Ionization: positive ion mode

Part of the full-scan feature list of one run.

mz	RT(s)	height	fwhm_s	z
719.237	248	1.6e4	2	-
605.204	248	1.5e4	2	-
605.849	248	1.2e4	2	-
719.838	248	1.2e4	2	-
597.696	248	1.2e4	1	-
718.051	248	1.1e4	2	-
710.234	248	8.7e3	2	-
895.035	248	8.2e3	1	-
727.248	249	3.5e4	2	-
727.450	249	3.2e4	2	-
726.458	249	3.1e4	2	-
608.057	249	2.9e4	2	2
726.254	249	2.7e4	2	-
612.711	249	2.4e4	2	-
728.241	249	2.1e4	2	-
903.309	249	2.1e4	2	-
904.545	249	2.1e4	2	2
727.048	249	2.0e4	2	-
726.655	249	1.9e4	2	-
727.650	249	1.9e4	2	-
728.444	249	1.9e4	2	-
903.560	249	1.9e4	2	-
610.855	249	1.7e4	2	2
603.052	249	1.3e4	2	-
612.206	249	1.1e4	2	-
620.359	249	1.1e4	1	-
610.355	249	1.1e4	1	-
987.464	249	1.1e4	2	-
604.198	249	1.1e4	2	-
738.231	249	9.6e3	2	-
604.349	249	9.3e3	1	2
609.379	249	3.6e4	2	-
736.054	249	3.2e4	2	-
617.377	249	3.2e4	2	-
736.254	249	3.1e4	2	-
735.261	249	2.9e4	2	-
606.201	249	2.9e4	2	1
613.711	249	2.4e4	2	-
735.062	249	2.3e4	2	-
617.548	249	2.3e4	2	-
609.557	249	2.2e4	2	-
736.454	249	2.1e4	2	-
615.387	249	1.9e4	2	2
735.852	249	1.9e4	2	1
618.201	249	1.9e4	2	-
737.047	249	1.9e4	2	-
914.313	249	1.8e4	2	-
915.561	249	1.7e4	1	-
617.713	249	1.6e4	2	-
613.059	249	1.4e4	2	-
990.997	249	1.4e4	1	-
531.611	249	1.3e4	2	-
737.447	249	1.3e4	3	-
619.210	249	1.2e4	2	2
933.998	249	1.2e4	2	-
987.590	249	1.2e4	4	-
613.356	249	1.2e4	1	-
626.716	249	1.2e4	2	-
734.859	249	1.1e4	1	-
531.758	249	1.1e4	1	-
618.359	249	9.7e3	1	-
738.036	249	9.4e3	1	-
740.458	249	8.2e3	2	-
916.791	249	7.7e3	1	-
884.740	249	6.9e3	3	-
624.054	249	3.4e4	2	3
622.899	249	3.1e4	2	3
745.062	249	2.7e4	2	-
743.865	249	2.6e4	2	-
624.220	249	2.2e4	2	3
622.726	249	2.1e4	2	-
610.705	249	2.0e4	2	-
745.852	249	1.8e4	2	-
620.217	249	1.8e4	2	2
744.660	249	1.8e4	2	-
735.463	249	1.7e4	2	-
618.038	249	1.7e4	2	-
737.248	249	1.7e4	2	-
925.323	249	1.5e4	2	2
925.574	249	1.5e4	1	-
621.044	249	1.4e4	1	-
620.063	249	1.4e4	2	-
926.564	249	1.4e4	2	-
744.268	249	1.4e4	2	-
625.377	249	1.2e4	2	3
743.665	249	1.0e4	1	-
623.395	249	9.7e3	2	-
626.362	249	7.3e3	1	-
630.232	250	3.4e4	2	3
988.763	250	3.1e4	4	-
631.886	250	2.9e4	2	3
630.399	250	2.8e4	2	3
630.894	250	2.8e4	2	3
744.070	250	2.4e4	2	-
753.662	250	2.3e4	2	-
753.865	250	2.3e4	2	-
752.877	250	2.0e4	2	-
630.074	250	1.7e4	2	-
632.716	250	1.7e4	2	-
544.334	250	1.7e4	2	-
628.222	250	1.6e4	2	-
936.581	250	1.5e4	2	-
746.054	250	1.5e4	2	-
754.655	250	1.5e4	2	-
543.627	250	1.5e4	2	-
537.761	250	1.1e4	1	-
937.330	250	1.0e4	2	2
538.045	250	9.9e3	2	-
543.770	250	9.8e3	2	-
543.339	250	9.6e3	2	-
634.222	250	7.9e3	2	-
761.279	250	7.2e3	2	-
885.851	250	6.5e3	3	-
637.576	250	3.1e4	2	2
637.738	250	2.9e4	2	-
639.225	250	2.9e4	2	2
762.670	250	2.0e4	2	-
761.479	250	1.9e4	1	-
639.059	250	1.8e4	2	3
549.771	250	1.8e4	2	-
937.565	250	1.7e4	2	-
948.826	250	1.7e4	1	-
543.486	250	1.7e4	2	-
639.559	250	1.7e4	2	-
550.624	250	1.6e4	2	-
637.905	250	1.5e4	2	-
761.676	250	1.5e4	2	-
762.272	250	1.5e4	2	-
754.854	250	1.4e4	2	-
947.588	250	1.3e4	2	-
947.335	250	1.3e4	2	2
948.577	250	1.2e4	2	-
550.766	250	1.1e4	2	-
557.056	250	1.1e4	2	-
754.455	250	9.8e3	2	-
544.480	250	9.7e3	2	-
635.388	250	9.6e3	3	-
551.189	250	9.3e3	2	-
640.048	250	9.3e3	1	-
635.554	250	8.9e3	2	-
645.734	250	3.6e4	2	3
638.394	250	3.3e4	2	3
645.079	250	3.0e4	2	-
638.229	250	2.8e4	2	3
646.732	250	2.7e4	2	-
645.568	250	1.9e4	2	3
762.469	250	1.8e4	2	-
644.910	250	1.8e4	2	3
771.274	250	1.7e4	2	-
646.899	250	1.7e4	2	-
556.061	250	1.7e4	2	-
770.487	250	1.6e4	2	-
771.474	250	1.5e4	2	-
770.283	250	1.3e4	2	-
556.206	250	1.3e4	2	-
644.739	250	1.2e4	2	-
771.077	250	1.2e4	2	-
762.872	250	1.2e4	2	-
556.623	250	1.2e4	2	-
959.582	250	1.1e4	1	-
640.214	250	1.1e4	2	-
771.675	250	1.1e4	2	-
550.339	250	1.0e4	3	-
958.338	250	1.0e4	3	-
553.623	250	9.8e3	2	-
563.343	250	8.7e3	2	-
653.240	251	3.0e4	2	2
652.249	251	1.8e4	3	3
654.069	251	1.8e4	2	-
652.408	251	1.7e4	3	2
562.495	251	1.6e4	2	-
562.353	251	1.6e4	2	-
780.281	251	1.5e4	2	-
654.724	251	1.4e4	1	-
562.637	251	1.4e4	2	-
780.083	251	1.3e4	2	-
563.204	251	1.3e4	2	-
652.083	251	1.3e4	2	2
563.625	251	1.2e4	2	-
562.780	251	1.1e4	1	-
642.725	251	1.0e4	2	-
650.234	251	9.8e3	2	-
561.788	251	9.7e3	2	-
788.887	251	9.3e3	2	-
652.743	251	9.2e3	2	-
780.473	251	9.0e3	2	-
969.599	251	9.0e3	1	-
561.934	251	8.6e3	2	-
969.350	251	8.5e3	2	2
647.378	251	8.4e3	1	-
560.624	251	8.3e3	2	-
787.891	251	8.0e3	2	-
970.838	251	7.9e3	1	-
970.587	251	7.7e3	1	-
566.349	251	7.7e3	2	-
565.779	251	6.7e3	1	-
653.074	251	2.8e4	2	-
568.639	251	1.9e4	2	-
659.586	251	1.6e4	2	3
569.489	251	1.5e4	2	-
563.060	251	1.5e4	3	-
569.352	251	1.5e4	2	-
661.405	251	1.5e4	2	-
779.287	251	1.4e4	2	-
569.635	251	1.3e4	2	-
568.933	251	1.2e4	2	-
779.086	251	1.1e4	2	-
563.779	251	1.1e4	2	-
789.085	251	1.0e4	2	-
574.792	251	1.0e4	2	-
567.936	251	9.9e3	2	-
657.738	251	9.8e3	2	2
568.497	251	9.3e3	2	-
560.063	251	9.3e3	2	-
568.085	251	9.2e3	1	-
657.234	251	8.9e3	5	3
570.059	251	8.7e3	1	-
779.885	251	8.3e3	2	-
788.296	251	7.9e3	1	-
664.246	251	7.4e3	1	-
981.597	251	7.3e3	1	-
991.363	251	7.1e3	2	-
569.783	251	7.1e3	2	-
981.848	251	6.6e3	1	-
667.747	251	2.1e4	2	2
660.406	251	1.8e4	2	3
667.914	251	1.7e4	2	2
661.239	251	1.6e4	2	-
575.785	251	1.5e4	2	-
668.741	251	1.5e4	2	-
575.077	251	1.4e4	1	-
667.092	251	1.4e4	2	-
666.921	251	1.2e4	2	3
668.577	251	1.1e4	2	3
581.505	251	1.0e4	2	-
575.216	251	9.9e3	2	-
797.688	251	9.2e3	2	-
582.075	251	9.1e3	2	-
991.119	251	8.7e3	2	-
674.600	251	8.3e3	2	-
569.918	251	8.3e3	2	-
796.704	251	8.0e3	3	-
576.493	251	7.8e3	2	-
582.214	251	7.5e3	2	-
580.659	251	7.4e3	2	-
992.349	251	7.0e3	3	-
666.752	251	6.8e3	2	-
805.495	251	6.7e3	2	-
578.788	251	6.3e3	2	-
675.253	252	1.6e4	2	-
574.939	252	1.4e4	2	-
587.651	252	1.3e4	2	-
675.084	252	1.3e4	2	3
581.930	252	1.2e4	2	-
581.791	252	1.2e4	2	-
581.218	252	1.2e4	2	-
581.364	252	1.1e4	2	-
682.425	252	1.1e4	2	3
676.079	252	1.1e4	1	-
674.423	252	9.2e3	2	3
683.252	252	9.1e3	2	-
582.637	252	7.9e3	2	-
580.796	252	7.6e3	1	-
676.248	252	7.3e3	2	-
689.758	252	6.6e3	3	-
578.638	252	6.3e3	2	-
587.095	252	6.1e3	2	-
591.639	252	5.9e3	1	-
814.506	252	5.6e3	2	-
591.492	252	4.9e3	2	-
587.510	252	1.2e4	2	-
587.796	252	1.1e4	2	-
682.418	252	1.1e4	2	3
681.763	252	1.1e4	1	-
588.362	252	9.9e3	2	-
681.601	252	9.7e3	2	2
588.219	252	9.0e3	2	-
586.947	252	8.8e3	2	-
689.926	252	8.3e3	2	1
682.257	252	7.2e3	2	3
586.801	252	6.9e3	2	-
690.758	252	6.8e3	2	-
587.945	252	6.5e3	2	-
593.099	252	6.4e3	2	-
690.586	252	6.3e3	2	3
690.102	252	5.9e3	1	-
591.362	252	5.7e3	3	-
689.272	252	5.4e3	2	-
815.295	252	5.3e3	1	-
597.644	252	4.9e3	2	-
688.929	252	4.7e3	1	-
594.652	252	1.2e4	2	-
593.801	252	1.2e4	2	-
600.798	252	9.1e3	2	-
600.231	252	7.5e3	2	-
594.796	252	7.2e3	2	-
593.245	252	6.3e3	1	-
697.923	252	5.4e3	1	-
696.273	252	5.0e3	2	-
600.515	252	4.8e3	1	-
600.089	253	9.7e3	2	-
600.942	253	7.6e3	1	-
606.523	253	7.5e3	2	-
606.807	253	4.9e3	2	-
607.372	253	4.8e3	2	-
612.811	253	7.9e3	2	1
612.666	253	6.3e3	2	-
613.377	253	5.3e3	2	-
357.137	253	4.8e3	3	-
704.601	253	4.5e3	2	-
261.110	253	5.5e3	2	-
272.936	256	7.4e3	3	-
290.073	256	1.0e4	4	-
439.161	256	5.8e3	2	-
479.142	257	3.1e4	2	1
929.311	257	7.5e3	4	-
202.216	257	1.3e4	2	-
231.904	257	6.3e3	5	-
929.131	258	9.5e3	6	-
851.949	258	5.9e3	4	-
786.602	258	4.4e3	7	-
177.953	259	4.7e3	21	-
199.184	261	1.4e4	3	-
262.236	261	1.3e4	3	-
272.933	261	7.5e3	5	-
177.949	261	4.7e3	3	-
760.584	261	5.6e3	11	-
412.285	263	2.6e4	2	1
430.295	263	2.0e4	2	1
504.264	263	9.6e3	2	1
488.295	263	7.3e3	2	1
252.633	263	1.2e4	3	-
160.986	265	8.4e3	110	-
247.154	265	7.7e3	5	-
231.906	265	7.0e3	57	-
216.098	265	5.0e3	2	-
357.186	265	6.4e3	2	-
272.933	266	7.8e3	5	-
210.185	266	4.4e3	3	-
141.958	266	5.6e3	30	-
272.936	266	8.1e3	2	-
218.148	267	4.8e3	3	-
316.055	271	1.8e4	2	-
198.939	271	1.7e4	1	-
188.919	271	1.6e4	1	-
231.907	271	1.1e4	12	-
273.955	271	7.6e3	15	-
229.143	271	5.1e3	5	-
272.936	271	8.4e3	2	-
115.960	272	4.7e3	5	-
181.121	272	4.8e3	3	-
557.219	274	1.1e4	2	1
237.002	275	5.6e3	4	-
287.173	276	7.6e3	3	-
90.526	277	4.4e3	25	-
338.177	277	5.7e3	2	-
367.136	277	6.4e3	3	-
236.999	278	5.1e3	6	-
272.936	278	8.5e3	4	-
250.177	279	5.1e3	7	-
290.945	279	4.9e3	57	-
139.018	279	6.4e3	125	-
128.019	280	9.6e3	127	-
301.074	280	4.7e3	74	-
271.188	282	1.0e4	3	-
247.176	283	5.9e3	3	-
260.166	284	1.4e4	4	-
292.150	284	2.1e4	2	1
165.046	285	7.2e3	125	-
418.261	285	5.9e3	3	1
115.962	285	4.8e3	14	-
236.999	286	5.3e3	10	-
156.040	286	1.1e4	262	2
237.002	286	5.7e3	2	-
359.289	287	5.0e3	2	-
260.169	287	2.5e4	3	-
177.954	289	5.0e3	31	-
353.156	290	9.9e3	3	-
355.262	290	1.2e4	2	-
373.271	290	4.5e3	3	-
418.261	291	4.9e3	2	-
309.131	291	2.1e4	3	1
365.277	292	7.2e3	3	-
605.549	293	5.1e3	22	-
208.943	294	6.8e3	110	-
299.183	294	3.1e4	3	1
130.967	294	2.9e4	119	-
414.299	294	9.7e3	2	1
90.507	294	5.5e3	23	-
255.945	294	1.3e4	30	-
301.285	295	5.2e3	2	-
344.220	298	5.8e3	1	-
245.080	299	5.9e3	2	-
288.287	299	1.0e4	3	-
245.077	299	6.3e3	2	-
385.306	299	6.0e3	2	-
298.044	301	3.4e4	1	-
316.054	301	1.3e4	1	-
101.950	301	1.1e4	10	-
151.035	301	9.3e3	117	-
